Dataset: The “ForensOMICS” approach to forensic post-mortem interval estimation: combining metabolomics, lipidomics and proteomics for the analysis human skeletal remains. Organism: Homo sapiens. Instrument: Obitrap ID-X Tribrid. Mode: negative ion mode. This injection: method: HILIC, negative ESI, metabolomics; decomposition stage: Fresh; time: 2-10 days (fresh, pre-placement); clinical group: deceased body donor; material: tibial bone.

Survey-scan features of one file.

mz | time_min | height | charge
375.256 | 1.45 | 3.9e4 | 1
536.197 | 1.45 | 3.9e4 | 1
377.243 | 1.46 | 5.0e4 | -
616.350 | 1.47 | 2.3e5 | 1
416.282 | 1.47 | 2.3e5 | 1
730.436 | 1.47 | 4.9e4 | 1
397.087 | 1.47 | 3.9e4 | -
405.266 | 1.48 | 2.3e5 | 1
368.081 | 1.48 | 2.1e5 | 1
403.287 | 1.48 | 2.0e5 | 1
421.297 | 1.48 | 1.5e5 | 1
691.534 | 1.48 | 1.4e5 | 1
569.334 | 1.48 | 1.2e5 | 1
511.174 | 1.48 | 9.3e4 | 1
421.278 | 1.48 | 6.2e4 | 1
420.321 | 1.48 | 6.1e4 | -
377.299 | 1.48 | 5.4e4 | -
527.288 | 1.48 | 5.1e4 | 1
451.308 | 1.48 | 5.0e4 | -
600.373 | 1.48 | 4.6e4 | -
438.287 | 1.48 | 4.4e4 | -
641.374 | 1.48 | 4.3e4 | 1
469.127 | 1.48 | 4.0e4 | -
405.302 | 1.49 | 9.6e4 | 1
493.358 | 1.49 | 9.3e4 | 1
377.294 | 1.49 | 4.4e4 | -
422.111 | 1.49 | 3.9e4 | -
759.521 | 1.52 | 9.6e4 | -
489.266 | 1.52 | 8.2e4 | 1
490.098 | 1.52 | 7.8e4 | 1
523.235 | 1.52 | 5.8e4 | -
604.184 | 1.52 | 5.2e4 | -
873.607 | 1.52 | 5.1e4 | -
465.074 | 1.52 | 4.5e4 | -
798.423 | 1.53 | 7.3e4 | -
407.167 | 1.54 | 1.1e5 | 1
1172.547 | 1.54 | 4.0e4 | -
384.933 | 1.55 | 1.5e5 | -
1025.985 | 1.55 | 4.6e4 | -
968.450 | 1.56 | 4.3e4 | 2
1116.518 | 1.57 | 4.1e4 | -
925.440 | 1.58 | 1.1e5 | -
355.111 | 1.58 | 6.3e4 | -
381.115 | 1.58 | 4.7e4 | -
1063.534 | 1.58 | 4.0e4 | -
373.110 | 1.59 | 4.0e4 | -
371.094 | 1.59 | 3.9e4 | -
518.300 | 1.60 | 1.7e5 | 1
386.968 | 1.60 | 7.6e4 | -
537.114 | 1.60 | 6.0e4 | -
375.125 | 1.60 | 5.5e4 | -
427.120 | 1.60 | 4.6e4 | -
938.433 | 1.60 | 4.3e4 | -
357.115 | 1.60 | 3.9e4 | -
370.074 | 1.61 | 1.3e5 | -
521.197 | 1.61 | 7.9e4 | -
415.120 | 1.61 | 7.5e4 | -
668.361 | 1.61 | 7.3e4 | -
399.125 | 1.61 | 6.8e4 | -
453.173 | 1.61 | 6.0e4 | -
364.966 | 1.61 | 5.6e4 | -
966.463 | 1.61 | 5.1e4 | -
987.467 | 1.61 | 4.8e4 | -
1148.571 | 1.61 | 4.6e4 | -
383.130 | 1.61 | 4.1e4 | -
637.323 | 1.62 | 1.7e5 | 1
487.305 | 1.62 | 1.5e5 | -
661.242 | 1.62 | 1.3e5 | -
455.188 | 1.62 | 1.1e5 | -
710.311 | 1.62 | 1.1e5 | -
497.199 | 1.62 | 9.3e4 | -
624.223 | 1.62 | 9.0e4 | -
926.441 | 1.62 | 8.7e4 | -
681.280 | 1.62 | 8.7e4 | -
495.183 | 1.62 | 8.5e4 | -
476.961 | 1.62 | 8.4e4 | -
725.308 | 1.62 | 8.2e4 | -
764.355 | 1.62 | 8.1e4 | -
970.464 | 1.62 | 7.7e4 | -
695.299 | 1.62 | 7.6e4 | -
473.290 | 1.62 | 6.9e4 | -
734.347 | 1.62 | 6.5e4 | -
724.362 | 1.62 | 6.3e4 | -
1053.495 | 1.62 | 6.2e4 | -
414.119 | 1.62 | 6.2e4 | -
760.524 | 1.62 | 5.8e4 | -
832.563 | 1.62 | 5.4e4 | -
505.203 | 1.62 | 5.4e4 | -
519.183 | 1.62 | 4.6e4 | -
377.286 | 1.62 | 4.5e4 | -
972.448 | 1.62 | 4.3e4 | -
549.165 | 1.63 | 1.4e5 | -
579.161 | 1.63 | 1.3e5 | -
709.314 | 1.63 | 1.1e5 | -
612.261 | 1.63 | 1.0e5 | -
652.254 | 1.63 | 9.1e4 | -
455.100 | 1.63 | 8.7e4 | -
498.943 | 1.63 | 8.4e4 | -
638.240 | 1.63 | 8.3e4 | -
421.297 | 1.63 | 8.1e4 | -
